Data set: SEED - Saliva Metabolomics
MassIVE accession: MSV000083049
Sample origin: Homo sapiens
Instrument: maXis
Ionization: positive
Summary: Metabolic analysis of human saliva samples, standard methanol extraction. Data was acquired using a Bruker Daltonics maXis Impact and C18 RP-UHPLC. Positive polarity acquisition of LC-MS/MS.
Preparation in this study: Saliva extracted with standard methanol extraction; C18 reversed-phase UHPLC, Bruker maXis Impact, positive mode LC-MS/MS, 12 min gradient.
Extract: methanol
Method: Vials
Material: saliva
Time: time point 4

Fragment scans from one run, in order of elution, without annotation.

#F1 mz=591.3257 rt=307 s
73.0282:0.129
80.0534:0.179
87.0431:0.116
89.0588:0.453
102.0664:0.419
117.0904:0.064
124.0790:0.338
131.0698:0.051
133.0850:1.000
134.0870:0.068
144.0757:0.207
146.0915:0.149
155.1004:0.071
166.0892:0.177
168.1043:0.101
175.0930:0.048
177.1109:0.477
178.1158:0.073
188.1017:0.108
221.1354:0.141
243.1153:0.044
254.1411:0.057
331.1737:0.050
349.1796:0.048
437.2350:0.059
481.2604:0.060
525.2848:0.069
569.3078:0.057

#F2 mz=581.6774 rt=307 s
73.0277:0.218
80.0538:0.229
87.0441:0.181
89.0583:0.650
102.0666:0.512
124.0798:0.466
131.0690:0.054
133.0851:1.000
135.0005:0.055
136.0744:0.069
144.0748:0.161
146.0930:0.265
155.1016:0.125
159.0991:0.060
166.0881:0.150
168.1059:0.091
177.1108:0.407
188.1013:0.107
190.1190:0.057
210.1164:0.052
221.1368:0.080
232.1247:0.048
352.9188:0.049
375.1897:0.065
437.2291:0.048
438.2423:0.054
463.2537:0.056
507.2550:0.053

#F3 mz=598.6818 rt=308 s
73.0279:0.239
80.0533:0.198
87.0431:0.180
89.0579:0.853
102.0666:0.401
111.0713:0.072
117.0904:0.082
124.0791:0.400
131.0707:0.051
133.0842:1.000
134.0873:0.045
144.0747:0.246
146.0915:0.225
155.0953:0.044
166.0883:0.213
175.0967:0.044
177.1099:0.520
188.1014:0.152
210.1138:0.117
221.1341:0.153
232.1273:0.087
349.1840:0.067
393.2011:0.053
437.2285:0.081
463.2415:0.046
525.2755:0.051
551.3030:0.046
569.3054:0.060

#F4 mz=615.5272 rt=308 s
73.0266:0.152
80.0533:0.151
87.0428:0.144
89.0589:0.596
102.0659:0.392
113.0573:0.055
115.0740:0.058
124.0791:0.364
131.0678:0.103
133.0843:1.000
134.0864:0.080
144.0754:0.318
146.0919:0.303
155.0975:0.094
166.0876:0.224
168.1051:0.090
177.1104:0.558
188.1008:0.193
210.1130:0.073
221.1345:0.184
232.1256:0.064
305.1541:0.060
349.1800:0.050
437.2291:0.100
482.2551:0.050
525.2770:0.063
569.3093:0.052
613.3334:0.086

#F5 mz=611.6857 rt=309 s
73.0265:0.170
80.0530:0.268
87.0422:0.179
89.0583:0.625
102.0660:0.355
113.0587:0.062
117.0892:0.049
124.0790:0.349
131.0687:0.100
133.0844:1.000
134.0869:0.057
144.0745:0.179
146.0918:0.249
166.0874:0.167
175.0921:0.046
177.1090:0.490
178.1132:0.042
188.1002:0.063
199.0895:0.039
199.1239:0.062
210.1162:0.039
221.1351:0.074
419.2191:0.055
437.2310:0.051
481.2560:0.054
525.2810:0.060
538.2946:0.044
569.3063:0.043

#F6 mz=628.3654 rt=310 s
73.0260:0.124
80.0525:0.144
87.0427:0.139
89.0586:0.741
102.0658:0.327
117.0881:0.073
124.0785:0.421
131.0672:0.048
133.0836:1.000
134.0878:0.079
144.0738:0.286
146.0912:0.185
155.0981:0.059
166.0871:0.176
168.1049:0.087
177.1090:0.492
178.1118:0.064
188.1015:0.112
210.1149:0.073
221.1356:0.172
232.1266:0.075
287.1414:0.046
349.1790:0.046
393.1996:0.055
437.2279:0.066
481.2527:0.092
569.3030:0.063
613.3399:0.076

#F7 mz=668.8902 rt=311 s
73.0271:0.149
80.0534:0.096
87.0422:0.141
89.0578:0.564
102.0660:0.340
117.0884:0.075
124.0781:0.404
133.0838:1.000
134.0858:0.083
144.0750:0.388
146.0910:0.231
155.0965:0.157
166.0870:0.162
168.1030:0.089
175.0915:0.076
177.1089:0.640
178.1123:0.085
188.1000:0.188
190.1179:0.095
199.0910:0.068
210.1135:0.135
221.1344:0.203
232.1273:0.091
437.2269:0.063
481.2562:0.099
525.2778:0.090
613.3228:0.069
657.3586:0.063

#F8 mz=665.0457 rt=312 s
73.0267:0.192
80.0530:0.246
87.0427:0.173
89.0580:0.719
102.0663:0.365
113.0582:0.048
124.0785:0.496
131.0662:0.078
133.0838:1.000
134.0860:0.050
144.0739:0.231
146.0916:0.303
166.0874:0.178
168.1047:0.060
177.1099:0.469
178.1120:0.061
188.1003:0.089
190.1174:0.079
210.1117:0.048
221.1315:0.075
232.1236:0.081
254.1388:0.084
375.1890:0.056
393.1990:0.050
525.2786:0.064
569.3064:0.070
613.3276:0.074
657.3593:0.081

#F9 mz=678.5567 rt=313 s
73.0262:0.138
80.0532:0.180
89.0578:0.669
102.0658:0.327
111.0720:0.064
115.0746:0.062
124.0793:0.311
131.0655:0.067
133.0838:1.000
134.0868:0.103
136.0747:0.146
137.0593:0.063
144.0733:0.196
146.0911:0.220
155.0967:0.155
166.0874:0.197
175.0926:0.065
177.1084:0.661
178.1111:0.080
188.0994:0.065
190.1202:0.061
199.1213:0.079
210.1120:0.121
221.1345:0.161
237.1282:0.058
375.1906:0.060
393.2000:0.114
419.2236:0.059

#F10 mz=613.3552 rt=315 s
73.0274:0.127
80.0530:0.211
87.0430:0.187
89.0577:0.782
102.0647:0.372
111.0686:0.048
115.0732:0.050
117.0898:0.083
124.0780:0.382
131.0679:0.096
133.0839:1.000
144.0750:0.347
146.0923:0.234
155.0967:0.050
159.0990:0.052
166.0884:0.232
168.1053:0.080
177.1085:0.651
188.1001:0.118
190.1142:0.045
210.1127:0.067
221.1366:0.137
232.1281:0.051
349.1761:0.057
375.1926:0.049
393.2034:0.091
437.2305:0.051
570.3036:0.059

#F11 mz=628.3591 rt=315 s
73.0273:0.126
80.0530:0.232
87.0427:0.107
89.0577:0.709
102.0654:0.479
124.0783:0.382
131.0696:0.068
133.0838:1.000
134.0882:0.065
144.0744:0.376
146.0917:0.171
155.0961:0.122
166.0871:0.321
168.1045:0.081
177.1085:0.579
188.0999:0.181
190.1165:0.090
199.1233:0.070
210.1118:0.118
221.1337:0.171
349.1707:0.061
375.1926:0.061
393.2032:0.103
437.2263:0.068
481.2505:0.087
525.2742:0.057
569.3016:0.057
613.3256:0.061

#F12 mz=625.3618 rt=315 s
89.0581:0.038
124.0783:0.029
133.0836:0.045
177.1091:0.021
393.9630:0.036
413.9702:0.025
455.9796:0.029
475.9838:0.029
477.9806:0.051
539.9958:0.123
540.9985:0.022
558.0071:0.038
622.0163:1.000
623.0198:0.237

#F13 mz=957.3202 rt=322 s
70.0642:0.050
86.0949:0.205
91.0527:0.075
102.0524:0.047
110.0692:0.178
119.0482:0.077
120.0787:0.708
121.0821:0.057
129.1010:0.090
130.0625:0.183
135.0007:0.050
136.0733:1.000
137.0760:0.082
156.0786:0.081
159.0900:0.232
170.0560:0.074
201.1196:0.106
226.1156:0.140
246.1189:0.069
257.0879:0.119
274.1155:0.082
293.1079:0.058
555.7614:0.048
612.7843:0.066
627.8073:0.058
733.3611:0.059
789.9003:0.093
790.3979:0.075

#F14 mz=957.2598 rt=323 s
70.0635:0.086
84.0796:0.046
86.0941:0.139
110.0691:0.089
119.0460:0.043
120.0789:0.632
121.0803:0.043
129.1007:0.091
130.0629:0.199
132.0784:0.059
136.0734:1.000
137.0762:0.072
156.0783:0.082
159.0892:0.192
160.0929:0.045
170.0573:0.069
201.1176:0.068
212.1013:0.063
226.1149:0.098
227.0996:0.047
246.1214:0.061
257.0883:0.085
274.1144:0.083
279.0935:0.050
612.7819:0.042
733.3588:0.053
733.8569:0.050
789.8970:0.063

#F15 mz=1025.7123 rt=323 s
70.0636:0.059
86.0957:0.109
110.0685:0.080
119.0475:0.079
120.0786:0.570
121.0827:0.074
129.0998:0.143
130.0634:0.178
132.0775:0.067
136.0738:1.000
137.0759:0.100
156.0784:0.131
159.0885:0.278
170.0576:0.067
174.0891:0.068
201.1169:0.084
212.0974:0.083
226.1140:0.146
228.1106:0.072
229.0938:0.075
246.1199:0.102
257.0887:0.147
267.1445:0.058
274.1141:0.162
297.1845:0.054
355.1547:0.054
555.7668:0.059
789.8995:0.049

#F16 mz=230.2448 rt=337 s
58.0654:0.092
124.0827:0.055
212.2338:0.441
230.2446:1.000

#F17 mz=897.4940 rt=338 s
72.0791:0.083
84.0805:0.061
86.0949:0.091
110.0700:0.109
120.0786:0.760
129.1006:0.245
130.0638:0.203
136.0733:1.000
137.0767:0.127
159.0878:0.183
170.0563:0.058
201.0968:0.055
201.1190:0.114
212.1019:0.090
217.0781:0.055
226.1173:0.107
229.0959:0.056
233.0877:0.061
257.0858:0.064
263.0999:0.092
274.1175:0.081
434.7151:0.060
584.2651:0.056
612.7929:0.090
733.3642:0.149
733.8641:0.084
789.9093:0.099
790.4054:0.055

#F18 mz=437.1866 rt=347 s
135.0793:0.037
154.9402:0.042
303.1160:0.140
437.1877:1.000

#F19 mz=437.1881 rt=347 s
135.0017:0.051
136.9261:0.033
303.1147:0.179
304.1186:0.056
437.1872:1.000

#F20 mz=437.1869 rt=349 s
169.0431:0.011
228.9734:0.008
229.0853:0.008
259.0896:0.015
303.1158:0.175
304.1198:0.022
437.1864:1.000

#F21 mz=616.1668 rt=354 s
135.0002:0.019
331.9461:0.026
393.9673:0.024
413.9691:0.049
437.1874:0.047
457.9742:0.018
477.9815:0.036
498.1481:0.036
539.9981:0.124
543.1373:0.019
557.1551:0.365
558.0077:0.059
558.1537:0.108
614.1727:0.111
616.1670:1.000

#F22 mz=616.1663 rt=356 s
131.0008:0.028
135.0023:0.030
288.9241:0.030
331.9516:0.041
393.9675:0.049
413.9700:0.063
415.9684:0.056
437.1883:0.042
455.9860:0.032
475.9852:0.055
477.9850:0.100
539.9979:0.197
555.1602:0.038
557.1541:0.287
558.0064:0.077
558.1610:0.130
614.1685:0.048
616.1660:1.000

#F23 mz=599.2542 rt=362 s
142.9368:0.206
311.1230:1.000
312.1277:0.198
313.1202:0.104
329.1319:0.063
330.1359:0.026
599.2546:0.053

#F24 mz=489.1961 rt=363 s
131.0002:0.385
132.0035:0.051
134.9959:0.063
136.9192:0.065
149.0111:0.238
167.0186:0.078
172.9440:0.045
210.9526:0.070
228.9652:1.000
246.9760:0.851
247.9783:0.080
248.9813:0.104
264.9878:0.073
311.1258:0.070
323.1140:0.060
341.1205:0.045
397.1512:0.754
398.1563:0.194
399.1525:0.042
415.1600:0.535
416.1620:0.097
417.1548:0.059
434.1793:0.049

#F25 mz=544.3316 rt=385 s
86.0947:0.063
104.1054:0.281
124.9978:0.043
166.0598:0.020
181.0189:0.027
184.0701:1.000
185.0758:0.079
258.1078:0.036
355.1447:0.031
483.2414:0.165
484.2457:0.034
526.3182:0.033
542.3109:0.032
544.3333:0.133

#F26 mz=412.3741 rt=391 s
102.0905:0.172
123.1138:0.066
134.9986:0.042
184.1689:0.055
255.2288:1.000
256.2330:0.120
257.2304:0.050
272.2557:0.113
273.2542:0.048
312.2861:0.979
313.2886:0.211
314.2839:0.036
357.3165:0.046
412.3730:0.610

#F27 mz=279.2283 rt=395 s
67.0534:0.219
77.0366:0.054
79.0520:0.160
81.0691:1.000
82.0715:0.056
91.0527:0.103
93.0684:0.221
95.0842:0.784
96.0888:0.037
105.0677:0.092
107.0844:0.090
109.1003:0.304
117.0678:0.075
119.0867:0.042
121.0990:0.123
123.1129:0.087
131.0839:0.199
133.0983:0.066
135.1153:0.163
137.1298:0.066
145.1000:0.153
147.1150:0.039
149.1295:0.124
159.1155:0.044
163.1467:0.042
173.1304:0.079
187.1469:0.052
209.1498:0.037

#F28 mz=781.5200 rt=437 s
86.0956:0.030
135.0034:0.020
146.9810:0.027
184.0715:1.000
185.0736:0.039
542.4797:0.029
666.4822:0.028
667.4792:0.022
725.5475:0.028
781.5179:0.439

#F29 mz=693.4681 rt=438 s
184.0709:0.019
693.4667:1.000

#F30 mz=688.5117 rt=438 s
89.0595:0.408
133.0839:1.000
177.1096:0.303
184.0695:0.658
213.2249:0.293
301.2706:0.342
550.5490:0.299
671.4917:0.266
685.4072:0.257

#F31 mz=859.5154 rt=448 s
109.1000:0.028
135.1144:0.023
184.0715:0.040
265.0078:0.021
265.2504:0.039
283.0156:1.000
284.0211:0.075
285.0228:0.021
577.5123:0.184
578.5137:0.095
599.4892:0.038
603.5263:0.483
604.5301:0.157
605.5373:0.022
859.5197:0.262

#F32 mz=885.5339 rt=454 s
184.0726:0.026
283.0161:1.000
284.0206:0.056
285.0213:0.034
286.9882:0.125
287.9929:0.029
603.5253:0.136
604.5293:0.090
605.5350:0.036
625.5103:0.042
626.5130:0.030
627.5278:0.022
629.5421:0.026
881.5059:0.060
882.5027:0.121
883.5076:0.030
885.5378:0.276

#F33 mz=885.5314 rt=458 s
184.0728:0.043
203.0479:0.021
265.2507:0.029
283.0163:1.000
284.0196:0.074
285.0195:0.025
286.9877:0.120
603.5278:0.181
604.5304:0.099
605.5342:0.027
625.5132:0.059
627.5228:0.028
629.5433:0.028
881.5056:0.064
882.5040:0.124
883.5089:0.035
885.5381:0.220

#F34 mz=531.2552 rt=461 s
134.9999:0.076
375.1680:0.053
376.1835:0.039
531.2563:1.000

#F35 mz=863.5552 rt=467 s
83.0858:0.023
95.0868:0.021
109.0996:0.039
121.0994:0.026
135.1156:0.038
149.1304:0.029
247.2399:0.026
265.2487:0.114
266.2529:0.029
283.0162:0.687
284.0214:0.111
285.0208:0.041
339.2855:0.052
577.5142:0.071
578.5155:0.084
579.5131:0.022
603.5279:1.000
604.5300:0.439
605.5322:0.121
859.5181:0.031
860.5219:0.158
861.5225:0.065

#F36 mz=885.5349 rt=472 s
184.0714:0.049
265.0068:0.025
283.0166:1.000
284.0209:0.072
285.0220:0.023
286.9872:0.141
287.9907:0.027
304.9967:0.027
603.5264:0.164
604.5333:0.078
625.5139:0.033
627.5232:0.027
629.5424:0.043
881.5084:0.057
882.5066:0.082
883.5173:0.031
885.5400:0.252

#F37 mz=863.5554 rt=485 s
83.0836:0.022
97.1010:0.025
109.1017:0.022
135.1151:0.026
247.2400:0.042
265.2495:0.107
283.0164:0.587
284.0201:0.090
339.2874:0.038
577.5112:0.069
578.5142:0.099
603.5274:1.000
604.5318:0.459
605.5339:0.090
746.4988:0.022
859.5208:0.043
860.5233:0.106
861.5278:0.039

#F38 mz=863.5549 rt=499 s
95.0857:0.022
121.0978:0.023
123.1160:0.020
135.1160:0.024
184.0709:0.024
247.2431:0.024
265.2520:0.075
283.0171:0.570
284.0204:0.068
285.0210:0.030
339.2867:0.041
577.5162:0.057
578.5166:0.075
601.5115:0.035
603.5287:1.000
604.5320:0.454
605.5349:0.097
859.5220:0.043
860.5240:0.109
861.5209:0.050

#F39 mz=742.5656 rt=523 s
97.0999:0.021
184.0722:0.575
185.0742:0.028
265.2509:0.055
267.2661:0.034
308.2925:0.053
310.3069:0.031
339.2860:0.046
605.5449:1.000
606.5479:0.265
742.5707:0.029

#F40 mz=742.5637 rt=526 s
95.0849:0.022
109.0999:0.021
184.0723:0.774
185.0751:0.036
265.2509:0.051
267.2672:0.024
308.2927:0.048
310.3065:0.026
339.2875:0.039
341.3022:0.026
605.5447:1.000
606.5476:0.281
742.5669:0.041

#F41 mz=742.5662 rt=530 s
124.9987:0.021
184.0723:1.000
185.0745:0.050
265.2511:0.041
267.2687:0.022
308.2932:0.044
339.2858:0.033
605.5443:0.704
606.5480:0.187
742.5667:0.056

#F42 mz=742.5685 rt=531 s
124.9992:0.022
184.0722:1.000
185.0751:0.059
265.2508:0.027
308.2933:0.029
310.3086:0.020
339.2873:0.029
605.5444:0.542
606.5480:0.153
742.5676:0.050

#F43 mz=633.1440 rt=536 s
73.0468:0.022
223.0614:0.047
224.0678:0.047
225.0440:0.036
225.0574:0.037
266.9957:0.042
268.9962:0.023
281.0482:0.033
282.0523:0.042
285.0079:0.029
286.0059:0.019
287.0069:0.066
299.0586:0.049
300.0598:0.026
301.0580:0.031
341.0177:0.024
355.0640:0.103
356.0712:0.050
357.0649:0.204
358.0630:0.041
359.0312:0.021
359.0666:0.038
361.0246:0.056
371.1055:0.024
373.0979:0.040
374.0968:0.020
631.4891:0.021
633.1446:1.000

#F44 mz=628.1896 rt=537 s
73.0464:0.234
91.0553:0.061
123.0434:0.063
181.0796:0.060
193.0813:0.053
223.0632:0.397
224.0591:0.075
225.0434:0.185
266.9967:0.099
268.9929:0.071
281.0477:0.166
285.0058:0.260
286.0059:0.078
297.0746:0.090
299.0622:0.343
300.0628:0.088
341.0141:0.151
355.0679:1.000
356.0697:0.331
357.0684:0.107
359.0247:0.166
360.0265:0.098
371.0985:0.270
372.0955:0.072
373.0879:0.073
429.0886:0.151
445.1187:0.066
625.0260:0.075

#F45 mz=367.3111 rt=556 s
86.0956:0.074
124.9991:0.103
184.0728:1.000
185.0773:0.090
193.0798:0.055
264.2705:0.158
365.1937:0.073

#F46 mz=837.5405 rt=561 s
123.1171:0.024
184.0721:0.469
185.0756:0.031
207.9967:0.027
239.2353:0.059
265.2509:0.057
283.0179:0.025
313.2726:0.040
577.5145:1.000
578.5179:0.467
579.5196:0.081
652.5964:0.024
747.4866:0.068
748.4917:0.020
776.5870:0.025
834.5132:0.032
834.5920:0.036
835.5934:0.024
835.6583:0.033

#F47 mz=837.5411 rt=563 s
95.0849:0.021
109.0996:0.022
123.1166:0.026
146.9809:0.028
184.0725:0.516
185.0755:0.021
207.9975:0.027
239.2357:0.026
265.2512:0.053
283.0183:0.050
577.5147:1.000
578.5186:0.438
579.5192:0.092
651.5331:0.034
747.4888:0.088
748.4913:0.030
777.5856:0.023
834.5205:0.042
834.5912:0.033
835.5145:0.021
835.5951:0.030
835.6593:0.028

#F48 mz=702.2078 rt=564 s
149.0440:0.096
184.0721:0.357
223.0627:0.335
224.0623:0.077
225.0435:0.104
266.9966:0.107
281.0494:0.174
282.0495:0.073
285.0081:0.218
287.0050:0.057
297.0813:0.091
299.0602:0.355
300.0598:0.113
339.2871:0.079
341.0146:0.182
342.0149:0.058
355.0675:1.000
356.0679:0.320
357.0655:0.198
359.0259:0.394
360.0267:0.134
371.0984:0.244
372.1010:0.084
429.0849:0.241
430.0851:0.118
445.1146:0.069
563.5353:0.133
603.5283:0.058

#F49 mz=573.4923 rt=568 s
83.0851:0.013
95.0837:0.024
121.0996:0.015
137.1317:0.018
149.1298:0.013
239.2337:0.012
573.4914:1.000

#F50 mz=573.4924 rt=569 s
83.0851:0.017
95.0845:0.019
111.1138:0.016
121.1003:0.017
123.1174:0.014
135.1156:0.022
239.2385:0.022
571.4633:0.014
573.4909:1.000

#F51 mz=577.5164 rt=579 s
69.0690:0.083
95.0826:0.135
101.0713:0.077
107.0866:0.051
109.1006:0.123
121.1006:0.122
135.1151:0.088
149.1312:0.074
153.1317:0.065
237.1152:0.056
239.2361:0.100
255.2304:0.049
265.2480:0.074
574.4981:0.860
575.4095:0.100
575.5054:0.571
577.5167:1.000
